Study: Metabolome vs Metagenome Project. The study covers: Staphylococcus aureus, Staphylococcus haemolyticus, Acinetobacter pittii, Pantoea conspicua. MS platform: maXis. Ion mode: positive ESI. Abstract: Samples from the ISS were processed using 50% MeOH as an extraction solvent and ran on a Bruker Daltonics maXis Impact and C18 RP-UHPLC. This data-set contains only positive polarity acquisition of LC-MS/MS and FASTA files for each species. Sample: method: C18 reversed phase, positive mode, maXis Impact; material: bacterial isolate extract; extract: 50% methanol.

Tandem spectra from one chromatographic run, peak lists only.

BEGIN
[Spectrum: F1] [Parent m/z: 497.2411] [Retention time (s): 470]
| mz | Relative intensity [%] |
| ---: | ---: |
| 93.0723 | 8 |
| 120.9847 | 10 |
| 127.0547 | 8 |
| 128.0695 | 10 |
| 140.0705 | 10 |
| 171.0833 | 10 |
| 180.0889 | 11 |
| 187.0864 | 11 |
| 201.0922 | 8 |
| 217.0187 | 11 |
| 223.1023 | 9 |
| 236.0346 | 9 |
| 240.9169 | 8 |
| 241.1364 | 11 |
| 244.9249 | 11 |
| 259.0769 | 9 |
| 261.9132 | 8 |
| 262.1031 | 9 |
| 301.1345 | 17 |
| 312.1517 | 8 |
| 321.2398 | 8 |
| 332.0720 | 9 |
| 337.0936 | 8 |
| 359.2164 | 10 |
| 361.1632 | 8 |
| 363.7026 | 9 |
| 366.2661 | 9 |
| 383.1739 | 10 |
| 415.2567 | 9 |
| 453.3743 | 11 |
| 459.1364 | 12 |
| 461.3199 | 10 |
| 461.8239 | 8 |
| 479.3590 | 20 |
| 494.2686 | 14 |
| 497.2412 | 100 |
END

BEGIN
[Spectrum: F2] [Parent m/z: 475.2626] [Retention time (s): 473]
| mz | Relative intensity [%] |
| ---: | ---: |
| 169.0424 | 6 |
| 190.0996 | 13 |
| 191.1037 | 5 |
| 225.0676 | 100 |
| 226.0701 | 11 |
| 227.0657 | 24 |
END

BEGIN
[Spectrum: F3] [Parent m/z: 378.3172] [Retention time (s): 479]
| mz | Relative intensity [%] |
| ---: | ---: |
| 83.0497 | 7 |
| 88.9333 | 6 |
| 95.0551 | 10 |
| 95.0900 | 5 |
| 127.9477 | 6 |
| 129.0971 | 5 |
| 136.9400 | 5 |
| 146.9828 | 4 |
| 155.1019 | 5 |
| 165.0714 | 5 |
| 171.0034 | 5 |
| 175.0006 | 8 |
| 180.0845 | 5 |
| 189.0395 | 5 |
| 191.0345 | 6 |
| 202.0308 | 6 |
| 209.1023 | 5 |
| 236.7615 | 5 |
| 245.1019 | 5 |
| 282.1367 | 5 |
| 290.1129 | 5 |
| 293.1357 | 6 |
| 293.1955 | 5 |
| 294.1376 | 6 |
| 295.1495 | 11 |
| 297.1682 | 7 |
| 306.3325 | 5 |
| 311.1511 | 6 |
| 313.1585 | 10 |
| 315.1786 | 8 |
| 321.2486 | 5 |
| 333.1913 | 11 |
| 337.2381 | 5 |
| 352.2004 | 5 |
| 376.2317 | 5 |
| 378.3167 | 100 |
END

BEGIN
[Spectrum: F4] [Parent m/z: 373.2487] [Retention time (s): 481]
| mz | Relative intensity [%] |
| ---: | ---: |
| 88.9553 | 11 |
| 90.9786 | 17 |
| 102.0940 | 13 |
| 104.0517 | 10 |
| 107.0561 | 15 |
| 108.9921 | 10 |
| 116.0772 | 11 |
| 143.1093 | 10 |
| 150.0379 | 14 |
| 153.1046 | 11 |
| 177.2112 | 14 |
| 185.1041 | 12 |
| 187.0974 | 11 |
| 192.0984 | 13 |
| 226.0974 | 12 |
| 237.1091 | 11 |
| 243.9442 | 9 |
| 245.1971 | 10 |
| 248.8684 | 10 |
| 252.0870 | 11 |
| 254.1555 | 10 |
| 273.1619 | 10 |
| 282.2845 | 11 |
| 283.2449 | 10 |
| 289.1674 | 11 |
| 303.1555 | 13 |
| 313.1533 | 10 |
| 318.2097 | 10 |
| 325.2244 | 14 |
| 327.2382 | 100 |
| 328.2453 | 10 |
| 335.1804 | 10 |
| 339.9798 | 11 |
| 371.2175 | 17 |
| 371.2692 | 26 |
| 373.2436 | 17 |
END

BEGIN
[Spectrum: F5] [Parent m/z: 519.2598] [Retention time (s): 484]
| mz | Relative intensity [%] |
| ---: | ---: |
| 86.0949 | 13 |
| 90.9765 | 13 |
| 110.1005 | 11 |
| 124.0854 | 10 |
| 149.1367 | 14 |
| 159.0683 | 13 |
| 162.0380 | 9 |
| 171.1173 | 11 |
| 179.1113 | 8 |
| 203.0847 | 9 |
| 205.1153 | 10 |
| 237.0896 | 9 |
| 237.1171 | 11 |
| 241.1442 | 9 |
| 247.1077 | 9 |
| 251.1962 | 10 |
| 252.1360 | 9 |
| 252.1581 | 9 |
| 270.2730 | 10 |
| 308.1225 | 9 |
| 325.2215 | 14 |
| 327.1962 | 9 |
| 345.2263 | 10 |
| 346.2728 | 9 |
| 354.0922 | 10 |
| 363.1685 | 11 |
| 400.2884 | 10 |
| 420.2342 | 9 |
| 431.2803 | 9 |
| 472.5272 | 11 |
| 486.1408 | 11 |
| 516.3557 | 9 |
| 516.3968 | 13 |
| 517.3551 | 10 |
| 517.3880 | 9 |
| 519.2633 | 100 |
END

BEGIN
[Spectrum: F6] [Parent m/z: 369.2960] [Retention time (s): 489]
| mz | Relative intensity [%] |
| ---: | ---: |
| 71.9856 | 7 |
| 83.9775 | 7 |
| 97.1023 | 5 |
| 121.1051 | 7 |
| 122.1069 | 6 |
| 133.1149 | 6 |
| 171.1380 | 6 |
| 175.1111 | 13 |
| 181.1523 | 5 |
| 183.0865 | 6 |
| 184.1263 | 5 |
| 196.8609 | 5 |
| 225.1290 | 6 |
| 229.9177 | 6 |
| 233.0875 | 6 |
| 234.1297 | 6 |
| 239.1847 | 5 |
| 252.1643 | 6 |
| 253.9415 | 5 |
| 256.8962 | 5 |
| 257.1480 | 5 |
| 268.2570 | 5 |
| 281.1787 | 6 |
| 282.2831 | 6 |
| 285.0084 | 6 |
| 301.1450 | 6 |
| 310.3130 | 8 |
| 324.3267 | 13 |
| 325.2034 | 5 |
| 327.2292 | 30 |
| 328.2326 | 6 |
| 340.2142 | 6 |
| 340.8085 | 5 |
| 344.2042 | 5 |
| 367.1494 | 5 |
| 369.2962 | 100 |
END

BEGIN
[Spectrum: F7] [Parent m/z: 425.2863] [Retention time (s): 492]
| mz | Relative intensity [%] |
| ---: | ---: |
| 84.0851 | 23 |
| 84.9587 | 12 |
| 109.1036 | 10 |
| 112.0754 | 9 |
| 129.1017 | 8 |
| 133.1058 | 8 |
| 136.9286 | 8 |
| 153.1029 | 8 |
| 155.0098 | 9 |
| 155.0944 | 8 |
| 155.1389 | 9 |
| 167.1052 | 7 |
| 177.1585 | 9 |
| 195.0994 | 7 |
| 203.1754 | 8 |
| 206.0217 | 9 |
| 213.0195 | 8 |
| 215.0845 | 9 |
| 222.9082 | 8 |
| 299.2554 | 33 |
| 301.1071 | 9 |
| 301.1382 | 8 |
| 302.1118 | 8 |
| 304.9760 | 8 |
| 317.3859 | 9 |
| 320.2539 | 7 |
| 325.0566 | 9 |
| 327.2890 | 28 |
| 328.2881 | 7 |
| 362.2334 | 8 |
| 367.1496 | 8 |
| 386.3248 | 8 |
| 390.8509 | 7 |
| 400.3560 | 7 |
| 410.1966 | 8 |
| 425.2852 | 100 |
END

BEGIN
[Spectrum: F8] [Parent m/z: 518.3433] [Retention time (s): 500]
| mz | Relative intensity [%] |
| ---: | ---: |
| 147.1167 | 7 |
| 164.9231 | 9 |
| 168.9556 | 9 |
| 197.0147 | 8 |
| 205.9563 | 8 |
| 213.1097 | 7 |
| 245.1089 | 7 |
| 248.0338 | 8 |
| 256.2693 | 6 |
| 259.0231 | 7 |
| 289.1657 | 6 |
| 290.0449 | 8 |
| 294.1184 | 7 |
| 363.1728 | 8 |
| 377.2093 | 6 |
| 384.3274 | 7 |
| 396.2581 | 8 |
| 421.8297 | 7 |
| 423.2803 | 7 |
| 461.2696 | 6 |
| 472.3291 | 7 |
| 480.0463 | 7 |
| 502.3516 | 7 |
| 507.2736 | 7 |
| 515.3601 | 7 |
| 515.4030 | 26 |
| 516.4002 | 22 |
| 516.4725 | 8 |
| 518.3403 | 100 |
END

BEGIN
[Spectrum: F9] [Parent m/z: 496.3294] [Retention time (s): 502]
| mz | Relative intensity [%] |
| ---: | ---: |
| 90.9747 | 11 |
| 101.0937 | 11 |
| 113.0614 | 15 |
| 114.0868 | 12 |
| 145.1220 | 12 |
| 158.1170 | 11 |
| 164.9255 | 11 |
| 177.0872 | 13 |
| 196.0196 | 15 |
| 207.1275 | 11 |
| 217.1127 | 13 |
| 222.9029 | 11 |
| 261.1516 | 13 |
| 286.0466 | 13 |
| 289.1921 | 12 |
| 301.1401 | 20 |
| 302.1465 | 14 |
| 306.1959 | 12 |
| 311.3062 | 13 |
| 333.2217 | 11 |
| 359.1302 | 12 |
| 361.1976 | 11 |
| 370.2722 | 11 |
| 391.1341 | 11 |
| 395.1940 | 11 |
| 425.3233 | 17 |
| 441.2150 | 16 |
| 442.2259 | 13 |
| 493.8240 | 14 |
| 496.3311 | 100 |
END

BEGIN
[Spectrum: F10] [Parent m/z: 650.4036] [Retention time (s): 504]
| mz | Relative intensity [%] |
| ---: | ---: |
| 123.1184 | 11 |
| 133.0808 | 12 |
| 134.0879 | 9 |
| 153.0496 | 11 |
| 191.0063 | 10 |
| 218.9471 | 9 |
| 226.1114 | 10 |
| 240.9140 | 9 |
| 255.0955 | 9 |
| 264.1567 | 10 |
| 293.2023 | 11 |
| 301.2010 | 40 |
| 321.0746 | 9 |
| 321.2253 | 19 |
| 327.2194 | 14 |
| 328.2169 | 15 |
| 329.1663 | 26 |
| 331.2099 | 13 |
| 335.2478 | 9 |
| 351.1821 | 9 |
| 351.2401 | 17 |
| 354.0901 | 9 |
| 369.0237 | 9 |
| 370.2697 | 9 |
| 373.2196 | 25 |
| 424.1031 | 14 |
| 438.2902 | 11 |
| 476.2943 | 10 |
| 519.4016 | 10 |
| 525.0300 | 9 |
| 609.4054 | 10 |
| 640.7842 | 11 |
| 647.4542 | 56 |
| 648.4561 | 38 |
| 648.5563 | 9 |
| 650.4011 | 100 |
END

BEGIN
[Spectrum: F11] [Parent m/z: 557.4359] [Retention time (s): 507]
| mz | Relative intensity [%] |
| ---: | ---: |
| 130.0648 | 5 |
| 136.1073 | 4 |
| 184.0243 | 5 |
| 205.1724 | 4 |
| 211.0021 | 5 |
| 238.8403 | 5 |
| 289.2112 | 4 |
| 301.2033 | 100 |
| 302.2035 | 28 |
| 303.2059 | 4 |
| 305.1240 | 5 |
| 340.1794 | 7 |
| 353.1667 | 4 |
| 444.2030 | 5 |
| 446.4557 | 4 |
| 461.2180 | 4 |
| 497.2829 | 5 |
| 555.3566 | 5 |
END

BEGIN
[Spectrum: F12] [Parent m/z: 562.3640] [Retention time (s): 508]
| mz | Relative intensity [%] |
| ---: | ---: |
| 85.0990 | 8 |
| 89.0593 | 7 |
| 90.0583 | 9 |
| 108.0626 | 7 |
| 136.0586 | 9 |
| 137.0552 | 9 |
| 171.0687 | 9 |
| 199.0882 | 8 |
| 207.2083 | 8 |
| 222.1362 | 8 |
| 222.9043 | 8 |
| 229.9817 | 8 |
| 233.0791 | 8 |
| 235.0865 | 9 |
| 287.1772 | 8 |
| 292.1512 | 7 |
| 295.0362 | 8 |
| 303.2119 | 7 |
| 324.0756 | 9 |
| 356.3516 | 8 |
| 358.0648 | 7 |
| 402.9973 | 9 |
| 403.6680 | 7 |
| 423.1650 | 7 |
| 434.1250 | 9 |
| 438.1977 | 9 |
| 470.2047 | 7 |
| 559.1273 | 32 |
| 559.3602 | 11 |
| 559.4125 | 12 |
| 559.4658 | 8 |
| 560.1243 | 26 |
| 560.3936 | 8 |
| 560.7784 | 8 |
| 562.3635 | 100 |
END
